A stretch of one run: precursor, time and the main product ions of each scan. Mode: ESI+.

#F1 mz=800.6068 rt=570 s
strong (>30%): 800.6074
medium (5-30%): 358.2294 184.0526 132.0757 104.0774
weak (<5%): 798.6389 798.5548 797.6400 797.5295 784.4865 632.4910 631.4855 544.3605 540.4739 519.4933 500.4870 473.3600 472.3646 387.2018 383.3531 375.2440 359.2242 340.2170 319.1132 283.0042 226.9344 205.0611 185.0564 184.8696 178.0835 161.1127 158.9393 124.9742 121.0746 105.0813 86.0625

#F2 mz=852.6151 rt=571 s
strong (>30%): 668.6064 667.6040
medium (5-30%): 850.7270 687.4800 686.4719 669.6124 665.5635 632.5327 428.3082 383.3591 243.1979 184.0540 106.0196 85.0667
weak (<5%): 850.5703 849.5745 849.5112 816.5466 685.4576 670.6212 669.5328 666.5842 631.4971 518.4758 475.3474 324.2728 284.8038 253.2722 183.1867 171.0961 155.1550 141.1399 133.0756 113.1028 97.0685 71.0517

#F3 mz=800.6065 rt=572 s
strong (>30%): 800.6067
medium (5-30%): 184.0533 132.0761 104.0772
weak (<5%): 798.6495 798.5500 798.4998 797.6460 797.5936 797.5258 781.5623 573.4479 544.3652 541.4827 540.4724 520.1753 500.4903 485.3477 472.3579 437.1906 358.2303 352.7863 341.2198 340.2175 327.2249 325.1991 284.7976 283.0068 205.0654 202.1085 185.0584 178.0841 133.0770 131.0570 90.9442 86.0651

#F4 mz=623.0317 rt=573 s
strong (>30%): 623.0319 540.0040 477.9851
medium (5-30%): 558.0153 541.0065 475.9896 457.9803 455.9834 415.9662 413.9706 393.9632 351.9509 331.9428 289.9312
weak (<5%): 395.9601 353.9474 291.9250 290.9149 287.9352 269.9237

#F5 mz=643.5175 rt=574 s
strong (>30%): 518.4894 501.4826 500.4793 262.2387
medium (5-30%): 520.5042 519.4930 502.4878 334.3039 281.2549 280.2516 264.2525 263.2407
weak (<5%): 641.4250 640.4614 626.5065 625.5066 521.5078 503.5017 265.2560 256.2500 250.2381 246.2143 245.2112 147.0940 138.0056 135.0896 133.0756 126.0049 123.0883 119.0571 109.0718 107.0563 105.0406 97.0709 95.0545 81.0369

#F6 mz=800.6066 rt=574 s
strong (>30%): 800.6071
medium (5-30%): 184.0530 132.0762 104.0771
weak (<5%): 798.6364 798.5168 797.6715 797.6320 797.5278 738.5637 631.4368 629.4780 545.3672 544.3547 541.4592 540.4724 538.5208 473.3651 472.3613 447.2740 358.2348 352.7918 341.1941 340.2154 337.1674 284.8021 283.0089 226.9402 185.0566 184.8673 178.0815 171.0937 159.0921 158.9396 133.0789 86.0638

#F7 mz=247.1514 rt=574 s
strong (>30%): 124.0596
medium (5-30%): 230.1303 212.8591 165.0864 148.0630 125.0612 107.0290
weak (<5%): 194.8457 136.0538

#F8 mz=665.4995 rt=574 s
strong (>30%): 665.4999 559.4875 558.4845 541.4758 540.4727 147.9886
medium (5-30%): 663.4775 663.4038 662.4729 647.4865 622.0264 561.4885 560.4924 539.5127 538.5154 500.4813 495.2653 383.1332 375.2450 356.1760 327.2242 284.8023 226.9340 184.8680 161.1090 158.9405 145.0754 129.9784
weak (<5%): 623.0292 542.4934 464.7178 334.3091 331.1789 237.0946 171.0928 148.9900

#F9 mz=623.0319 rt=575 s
strong (>30%): 623.0322 540.0043 477.9852
medium (5-30%): 558.0152 541.0083 475.9882 455.9827 415.9665 413.9702 393.9642 351.9509 331.9433 289.9309
weak (<5%): 478.9836 457.9790 291.9273 287.9354

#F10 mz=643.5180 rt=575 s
strong (>30%): 519.4936 518.4903 501.4833 500.4802 262.2385
medium (5-30%): 585.4503 520.5054 503.4937 502.4896 357.2300 281.2522 280.2498 264.2541 263.2421
weak (<5%): 643.5184 641.4594 641.4159 625.5122 521.5045 339.1835 335.3013 334.3018 317.2340 265.2568 256.2472 245.2100 184.8700 133.0745 126.0044 123.0901 121.0731 119.0585 109.0720 105.0406 95.0544 94.0353

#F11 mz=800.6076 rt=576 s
strong (>30%): 800.6068
medium (5-30%): 184.0523 132.0752 104.0775
weak (<5%): 798.6594 798.5219 797.6571 797.5317 784.4931 738.5660 687.4838 631.4350 630.4738 629.4831 544.3734 540.4721 532.4290 472.3688 358.2340 341.2176 340.2155 284.8034 283.0063 257.2138 237.0986 226.9418 216.9149 185.0580 184.8667 178.0869 173.1107 133.0800 124.9713 106.0812 105.0819 99.0136

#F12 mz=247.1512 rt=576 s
strong (>30%): 124.0597
medium (5-30%): 212.8621 165.0897 148.0646 125.0617 107.0311 83.0279
weak (<5%): 134.9463

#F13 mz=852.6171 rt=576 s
strong (>30%): 668.6052 667.6019
medium (5-30%): 852.6125 850.7183 850.6591 849.6204 687.4833 682.4487 669.6065 666.5826 665.5837 576.2004 475.3956 428.3088 425.2971 390.3285 352.7879 284.7979 203.0371 201.0235 184.8703 184.0533 155.1574 147.0918 141.1400 127.1193 99.0873 85.0694
weak (<5%): 849.5542 685.4771 624.4210 461.3740 383.3648 297.1690 255.1954 177.1478

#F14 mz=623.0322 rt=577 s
strong (>30%): 623.0315 540.0043 477.9854
medium (5-30%): 558.0154 541.0052 475.9892 457.9791 455.9828 415.9670 413.9709 393.9630 351.9519 331.9445
weak (<5%): 478.9855 395.9602 353.9448 333.9398 290.9155 289.9300 269.9231 125.9648

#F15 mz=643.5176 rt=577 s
strong (>30%): 519.4942 518.4909 501.4819 500.4790 262.2386
medium (5-30%): 625.5039 520.5037 502.4907 281.2527 280.2493 264.2566 263.2445
weak (<5%): 641.4671 640.4222 626.5137 585.4545 557.3810 522.5139 521.5059 503.4979 370.2398 357.2307 339.1823 334.3036 325.2015 265.2583 256.2509 147.0934 133.0743 126.0052 119.0572 111.0879 105.0386 95.0542 83.0535 79.0223

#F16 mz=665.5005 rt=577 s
strong (>30%): 665.4991 622.0285 558.4854 540.4737 147.9889
medium (5-30%): 663.4738 663.3873 561.5029 560.4949 559.4860 542.4841 541.4778 539.5209 538.5168 518.4918 284.8017 255.2027 252.8642 175.1249 147.0919 129.9778 90.9460 83.0541
weak (<5%): 519.4991 495.2646 327.1779 315.1792 311.2889 300.2775 237.0955 226.9314 190.8845 148.9920 133.0744 123.0890 121.0733

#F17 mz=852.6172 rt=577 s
strong (>30%): 668.6102 667.6022
medium (5-30%): 852.6102 849.7314 849.5799 688.4939 687.4840 681.5195 669.6216 665.5840 576.2013 546.1848 352.7879 342.7603 253.2768 243.1947 241.1739 184.8668 184.0530 155.1576 127.1206 121.0746 99.0873 85.0683
weak (<5%): 849.6460 689.4948 428.3196 415.3112 390.3231 319.2211 183.1913 151.0823 140.0429 113.1044 109.0676 88.0068

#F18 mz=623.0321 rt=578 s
strong (>30%): 623.0314 540.0045 477.9851
medium (5-30%): 558.0156 541.0091 475.9901 457.9788 455.9819 415.9657 413.9708 393.9634 351.9509 331.9444 289.9312
weak (<5%): 478.9850 373.9569 353.9467 290.9160

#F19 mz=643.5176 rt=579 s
strong (>30%): 519.4947 518.4906 501.4842 500.4784 262.2389
medium (5-30%): 641.4261 520.4988 502.4927 281.2548 280.2497 264.2553 263.2421
weak (<5%): 643.5203 641.4790 640.5027 626.5071 625.5134 522.5231 521.5122 357.2325 334.3006 284.8048 256.2478 246.2129 184.8680 133.0782 126.0053 123.0898 121.0727 119.0584 109.0735 97.0681 95.0548 91.0233 84.9963 81.0358

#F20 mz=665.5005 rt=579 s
strong (>30%): 665.4992 622.0292 559.4890 558.4890 541.4752 540.4717 147.9895 129.9762
medium (5-30%): 663.4482 663.3640 623.0193 597.4419 595.4303 560.4968 558.0168 551.3159 542.4791 539.5157 538.5155 526.3882 439.2938 363.2110 363.1767 355.2178 355.1808 301.2111 300.2779 284.8039 262.2375 259.1552 221.1671 184.8696 166.0014 148.9936 101.9420 82.0393

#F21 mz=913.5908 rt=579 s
strong (>30%): 913.5901
medium (5-30%): 911.7462 911.7066 911.5496 910.7248 910.6309 910.5419 897.5714 851.5712 823.5560 687.5072 685.5286 684.5256 683.5228 659.3667 517.2683 511.3983 510.3932 419.2579 331.2532 331.2300 317.2362 184.0544 104.0771
weak (<5%): 898.6882 773.5533 729.6088 633.2649 518.2836 445.2861 427.2810 344.9560 305.2086 207.9814 184.8755 105.0820

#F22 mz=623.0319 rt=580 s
strong (>30%): 623.0321 540.0036 477.9851
medium (5-30%): 558.0167 541.0071 475.9903 457.9778 455.9838 415.9666 413.9700 393.9627 351.9522 331.9441 289.9311
weak (<5%): 478.9860 395.9579 373.9531 353.9462 290.9163

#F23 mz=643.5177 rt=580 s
strong (>30%): 519.4958 518.4908 501.4825 500.4798 262.2392
medium (5-30%): 641.4271 520.5062 502.4943 281.2540 280.2502 264.2538 263.2430
weak (<5%): 625.4996 522.5228 521.5043 517.3424 503.4964 343.2155 339.1855 334.2975 256.2469 250.2366 245.2122 200.9364 158.9414 147.0917 138.0031 137.0725 126.0042 121.0725 119.0580 111.0871 109.0721 97.0708 95.0539 94.0348

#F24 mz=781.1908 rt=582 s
strong (>30%): 781.1907
medium (5-30%): 358.2311 357.0574 356.0603
weak (<5%): 779.5246 765.5997 611.4938 610.4910 518.4905 505.0988 473.7499 431.0928 430.0843 373.0881 372.0962 371.0929 361.0208 359.0150 357.1772 355.0575 341.2209 340.2131 301.0511 300.0486 286.9956 285.0005 281.0363 273.2117 262.2386 225.0243 223.0487 184.0529 167.0316 149.0212 101.0424 73.0136

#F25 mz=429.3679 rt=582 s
strong (>30%): 165.0687
medium (5-30%): 429.3623 427.3037 427.2578 427.1995 367.1788 247.1552 233.1391 219.1539 219.1194 205.1040 191.0871 184.8665 178.0712 177.0703 176.0923 175.0888 166.0717 163.0889 158.9414 151.0526 150.0756 149.0714 147.0605 137.0736 121.0713 119.0577 92.9947 90.9443
weak (<5%): 373.2328 275.1826 204.0409 203.0831 189.1099 160.0956 157.0801

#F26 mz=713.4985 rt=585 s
strong (>30%): 713.5000
medium (5-30%): 653.4849 429.2221 370.1963 369.1954
weak (<5%): 711.7234 711.5619 711.4592 711.4033 654.4898 627.4285 591.3568 575.4427 574.4518 455.2448 430.2183 387.2129 381.1867 355.1780 353.2014 332.1746 315.1857 298.1754 293.1969 284.8017 283.1455 184.8681 135.0914 132.9609 123.0145 109.0708

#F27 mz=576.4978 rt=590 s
strong (>30%): 280.2503 278.2340 260.2222
medium (5-30%): 574.4490 573.4445 558.4820 541.4847 540.4815 522.4603 510.4643 494.4698 394.3231 377.3151 376.3129 362.3011 344.2856 281.2541 279.2335 261.2263 243.1960 231.1940 161.1105 159.0929 145.0776 133.0747 131.0597 123.0897 121.0632 109.0719 95.0543 83.0536 82.0330 81.0368
weak (<5%): 117.0428 96.0544 67.0178

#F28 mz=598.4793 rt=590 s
strong (>30%): 598.4805
medium (5-30%): 596.4345 595.4352
weak (<5%): 596.5256 596.3173 595.3093 583.4584 581.4591 571.2540 343.2112 342.7609 341.1890 339.2937 339.1896 338.0535 323.1874 295.0998 280.1164 277.2008 238.0591 203.0833 200.9350 197.0580 181.0734 165.0740 158.9430 137.0361 124.0607 123.0142

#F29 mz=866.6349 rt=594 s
strong (>30%): 866.6403 201.0177
medium (5-30%): 864.7158 864.5941 863.6721 863.5670 849.6288 848.6262 819.5735 804.5923 697.4808 696.4780 667.4661 666.4606 639.4328 638.4263 499.1994 489.4089 488.4087 475.3945 474.3858 405.3542 404.3430 357.1898 339.1836 330.1449 313.1202 312.1052 305.9716 295.1047 226.9365 223.0791 203.0369 149.0350 112.9923 107.0562

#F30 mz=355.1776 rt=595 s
strong (>30%): 355.1776 353.1657 184.8703 74.0263
medium (5-30%): 312.3535 293.1578 262.0700 223.0766 179.0829

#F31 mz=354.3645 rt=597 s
strong (>30%): 354.3651
medium (5-30%): 352.3490 352.2104 254.1230 203.1256 184.8679 158.9420

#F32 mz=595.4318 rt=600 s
strong (>30%): 595.4337
weak (<5%): 593.6780 593.4417 593.3748 593.2862 592.6814 592.4796 592.4134 579.4241 577.4301 556.4957 539.3438 356.3830 343.2055 341.1964 339.1808 337.1675 327.3243 321.1724 310.2966 295.1367 283.1517 281.2649 279.1432 249.0966 231.1146 229.1779 221.1382 213.0973 193.0697 158.9390 145.0747 123.0188 107.0550 90.9458

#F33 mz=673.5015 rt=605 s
strong (>30%): 673.5028 614.4838 613.4788 357.2313
medium (5-30%): 671.4862 615.4839 612.4961 358.2329 317.2366
weak (<5%): 671.5504 671.3945 670.5264 613.3842 611.4633 587.5433 585.4710 489.3995 359.2368 356.2197 355.2169 341.2045 339.1800 325.1991 318.2426 304.2202 303.2223 291.2177 279.1201 267.1966 226.9339 201.1448 200.9300 184.8659 175.0861 137.1054 134.0771

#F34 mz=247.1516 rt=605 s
strong (>30%): 124.0595
medium (5-30%): 189.0934 165.0893 148.0641 135.9432 107.0303
weak (<5%): 125.0625 116.9448

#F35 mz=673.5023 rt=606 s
strong (>30%): 673.5034 614.4822 613.4799 357.2316
medium (5-30%): 615.4840 358.2332 317.2377 303.2210
weak (<5%): 671.4905 671.3703 616.4963 612.4946 611.4744 417.2499 359.2348 355.2151 341.1987 340.1865 339.1778 318.2353 291.2184 285.2074 259.1996 197.0548 189.1446 175.1255 171.1004 159.0934 147.0925 135.0934 105.0418

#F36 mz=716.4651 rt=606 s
strong (>30%): 716.4643
medium (5-30%): 713.5052 497.2737 460.2174
weak (<5%): 714.5536 714.5056 713.3768 658.5106 535.3997 505.3912 498.2816 463.2108 462.2217 461.2200 447.2874 425.2464 424.2368 381.2888 369.3486 359.0249 355.0573 343.2138 331.1385 269.1212 263.1111 255.1027 249.1294 237.1307 237.0948 226.9385 197.0583 193.1388 190.8871 161.1064 133.0793 64.9399

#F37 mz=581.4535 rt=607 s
strong (>30%): 581.4539 325.2011
medium (5-30%): 579.4410 578.5786 578.4470 327.2065 326.2050 324.1924 323.1880 211.1290 193.0638 191.1207 159.0935 145.0761 119.0549 109.0736 107.0574 95.0543
weak (<5%): 579.3531 579.2913 578.6493 355.1868 310.2960 293.1217 285.2069 275.1593 237.0949 235.1100 225.1427 169.0278 151.0869 135.0887 132.0611 121.0735 105.0409 79.0211

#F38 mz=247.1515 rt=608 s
strong (>30%): 124.0605
medium (5-30%): 165.0932 148.0634 135.9454 125.0638 107.0294
weak (<5%): 245.0840 230.8828 123.0533

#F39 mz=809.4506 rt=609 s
strong (>30%): 809.4467 805.6028
medium (5-30%): 807.5945 806.6116 583.2491 576.4998 553.2079
weak (<5%): 805.5449 727.5013 642.5526 584.2572 577.4880 554.2113 546.1735 347.1310 304.9978 276.2576 270.9740 184.8656 184.0469

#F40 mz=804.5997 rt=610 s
strong (>30%): 804.6013 802.6250 801.6057 577.4976 576.4999
medium (5-30%): 800.5995 685.4744 635.4573 583.2471 358.2313 226.9343 210.1655 104.0779 97.0692
weak (<5%): 783.5420 743.6091 578.5177 526.2080 525.2056 479.2516 466.1987 407.2608 395.2498 379.1624 377.3029 359.2274 325.1551 293.1277 291.1585 215.1571 197.0540 177.1436 177.0711 159.0922 123.0157 90.9464

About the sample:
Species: Sarcophyton trocheliophorum
Instrument: maXis
Sample: latitude and longitude as deposited: 7.26 N, 134.52 E; setting: Short Drop-Off, outer slope; material: soft coral crude extract; method: C18 reverse phase, ESI positive, maXis; extract: dichloromethane-methanol (1:1)
Study: Sarcophyton coral samples from Palau
